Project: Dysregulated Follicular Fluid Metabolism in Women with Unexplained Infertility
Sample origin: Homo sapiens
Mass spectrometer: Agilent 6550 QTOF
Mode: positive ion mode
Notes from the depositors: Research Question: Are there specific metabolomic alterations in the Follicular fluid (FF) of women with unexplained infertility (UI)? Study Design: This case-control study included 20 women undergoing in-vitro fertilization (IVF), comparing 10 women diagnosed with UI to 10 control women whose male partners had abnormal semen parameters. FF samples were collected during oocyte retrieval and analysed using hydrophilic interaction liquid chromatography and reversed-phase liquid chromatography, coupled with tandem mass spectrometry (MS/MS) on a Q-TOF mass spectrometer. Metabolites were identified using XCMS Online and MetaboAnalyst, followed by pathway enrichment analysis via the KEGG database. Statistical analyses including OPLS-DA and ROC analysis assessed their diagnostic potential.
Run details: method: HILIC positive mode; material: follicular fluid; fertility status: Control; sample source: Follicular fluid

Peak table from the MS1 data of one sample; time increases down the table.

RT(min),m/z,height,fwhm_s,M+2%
7.13,325.1427,3.4e3,44,-
7.13,394.2423,2.9e3,33,-
7.13,597.3561,2.7e3,22,-
7.19,412.2522,8.2e3,47,-
7.19,147.1110,5.6e3,17,-
7.19,426.2694,5.3e3,44,-
7.30,247.0896,5.7e3,17,-
7.38,192.0547,8.3e3,17,-
7.38,243.1046,8.2e3,17,-
7.38,166.0513,4.8e3,17,-
7.38,164.0362,3.9e3,13,-
7.38,178.0515,2.9e3,13,-
7.38,964.3852,2.8e3,13,-
7.38,143.1165,2.1e3,13,-
7.47,157.1325,8.0e3,17,-
7.47,517.1541,3.3e3,17,-
7.54,495.2875,8.8e3,15,-
7.54,576.2686,6.9e3,11,-
7.54,533.2263,6.4e3,11,-
7.54,589.2994,5.3e3,15,-
7.54,568.3417,4.7e3,28,-
7.54,637.3606,3.6e3,18,-
7.54,406.2427,3.6e3,53,-
7.54,625.3622,3.5e3,15,-
7.54,242.1952,3.4e3,78,-
7.59,523.2860,9.3e3,597,-
7.59,422.2387,8.8e3,71,-
7.59,255.1363,8.6e3,585,-
7.59,537.3009,8.3e3,592,-
7.59,462.2343,8.1e3,615,-
7.59,159.0744,8.1e3,14,-
7.59,525.3007,7.8e3,85,-
7.59,199.1531,7.7e3,229,-
7.59,448.2555,7.5e3,597,-
7.59,424.2534,7.1e3,29,-
7.59,509.3042,7.0e3,63,-
7.59,493.2751,5.8e3,60,-
7.59,453.2439,5.6e3,597,-
7.59,594.3232,5.3e3,586,-
7.59,381.2128,5.2e3,301,-
